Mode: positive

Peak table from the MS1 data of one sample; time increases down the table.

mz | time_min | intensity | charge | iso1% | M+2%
530.260 | 11.47 | 1.8e1 | - | - | -
412.216 | 11.47 | 1.8e1 | - | - | -
501.279 | 11.47 | 1.3e1 | - | - | -
113.964 | 11.48 | 4.4e1 | - | - | -
542.320 | 11.48 | 3.2e1 | - | - | -
452.240 | 11.48 | 2.8e1 | - | - | -
563.185 | 11.50 | 1.8e1 | - | - | -
241.194 | 11.51 | 1.1e1 | - | - | -
229.048 | 11.51 | 1.1e1 | - | - | -
527.237 | 11.52 | 5.0e1 | - | - | -
287.629 | 11.52 | 1.4e1 | - | - | -
505.255 | 11.53 | 2.8e1 | - | - | -
334.252 | 11.53 | 2.1e1 | - | - | -
309.198 | 11.53 | 1.4e1 | - | - | -
488.250 | 11.53 | 3.2e1 | - | - | -
241.891 | 11.53 | 1.6e1 | - | - | -
522.350 | 11.54 | 5.1e1 | - | - | -
128.954 | 11.54 | 2.9e1 | - | - | -
568.235 | 11.56 | 2.5e1 | - | - | -
480.301 | 11.56 | 2.3e1 | - | - | -
130.970 | 11.56 | 2.2e1 | - | - | -
262.223 | 11.56 | 1.5e1 | - | - | -
533.356 | 11.56 | 1.4e1 | - | - | -
406.182 | 11.56 | 1.3e1 | - | - | -
261.222 | 11.58 | 5.5e1 | - | - | -
141.959 | 11.58 | 3.1e1 | - | - | -
497.311 | 11.59 | 2.7e1 | - | - | -
140.990 | 11.59 | 1.5e1 | - | - | -
412.213 | 11.59 | 1.3e1 | - | - | -
542.321 | 11.61 | 3.3e1 | - | - | -
580.285 | 11.61 | 2.2e1 | - | - | -
165.991 | 11.61 | 1.2e1 | - | - | -
269.174 | 11.61 | 1.2e1 | - | - | -
532.349 | 11.62 | 4.2e1 | - | - | -
336.264 | 11.63 | 3.5e1 | - | - | -
580.285 | 11.63 | 2.2e1 | - | - | -
544.275 | 11.64 | 1.2e1 | - | - | -
142.988 | 11.64 | 1.2e1 | - | - | -
498.320 | 11.64 | 1.1e1 | - | - | -
530.257 | 11.64 | 1.1e1 | - | - | -
112.517 | 11.65 | 1.8e1 | - | - | -
597.306 | 11.66 | 5.2e1 | - | - | -
243.884 | 11.66 | 1.1e1 | - | - | -
111.983 | 11.66 | 1.0e1 | - | - | -
619.277 | 11.67 | 3.1e1 | - | - | -
597.296 | 11.68 | 5.0e1 | - | - | -
286.121 | 11.68 | 1.2e1 | - | - | -
354.268 | 11.69 | 4.6e1 | - | - | -
338.275 | 11.70 | 2.0e1 | - | - | -
143.965 | 11.71 | 2.2e1 | - | - | -
332.317 | 11.71 | 1.2e1 | - | - | -
522.283 | 11.72 | 5.3e1 | - | - | -
115.965 | 11.72 | 2.2e1 | - | - | -
568.228 | 11.72 | 1.5e1 | - | - | -
279.235 | 11.74 | 5.1e1 | - | - | -
182.974 | 11.74 | 2.0e1 | - | - | -
156.990 | 11.74 | 1.4e1 | - | - | -
523.283 | 11.75 | 1.9e1 | - | - | -
101.070 | 11.75 | 1.4e1 | - | - | -
1103.056 | 11.75 | 1.2e1 | 2 | 125 | -
243.888 | 11.75 | 1.1e1 | - | - | -
279.231 | 11.75 | 4.1e1 | - | - | -
145.955 | 11.76 | 1.4e1 | - | - | -
1102.817 | 11.76 | 1.2e1 | 2 | 108 | -
223.996 | 11.76 | 1.1e1 | - | - | -
1103.797 | 11.77 | 1.6e1 | 2 | 75 | -
100.010 | 11.77 | 1.5e1 | - | - | -
113.016 | 11.78 | 1.7e1 | - | - | -
1104.055 | 11.78 | 1.3e1 | - | - | -
1114.795 | 11.78 | 1.1e1 | - | - | -
241.884 | 11.79 | 2.0e1 | - | - | -
141.960 | 11.80 | 4.7e1 | - | - | -
139.992 | 11.80 | 3.9e1 | - | - | -
112.517 | 11.80 | 1.5e1 | - | - | -
1103.543 | 11.80 | 1.5e1 | - | - | -
478.301 | 11.80 | 1.3e1 | - | - | -
158.002 | 11.80 | 1.2e1 | - | - | -
130.968 | 11.82 | 2.2e1 | - | - | -
1102.566 | 11.84 | 1.3e1 | - | - | -
110.018 | 11.85 | 3.0e1 | - | - | -
154.990 | 11.85 | 1.7e1 | - | - | -
490.260 | 11.85 | 1.2e1 | - | - | -
130.965 | 11.86 | 2.1e1 | - | - | -
489.258 | 11.87 | 3.3e1 | - | - | -
507.268 | 11.87 | 1.9e1 | - | - | -
169.980 | 11.87 | 1.3e1 | - | - | -
335.262 | 11.88 | 5.5e1 | - | - | -
529.251 | 11.88 | 1.8e1 | - | - | -
471.247 | 11.88 | 1.6e1 | - | - | -
496.333 | 11.91 | 3.2e1 | - | - | -
145.956 | 11.91 | 1.6e1 | - | - | -
456.224 | 11.91 | 1.0e1 | - | - | -
184.987 | 11.92 | 3.3e1 | - | - | -
165.993 | 11.92 | 1.8e1 | - | - | -
336.265 | 11.94 | 2.1e1 | - | - | -
471.256 | 11.94 | 1.8e1 | - | - | -
141.961 | 11.95 | 4.6e1 | - | - | -
243.886 | 11.96 | 1.1e1 | - | - | -
117.959 | 11.98 | 1.1e1 | - | - | -
112.514 | 11.99 | 1.6e1 | - | - | -
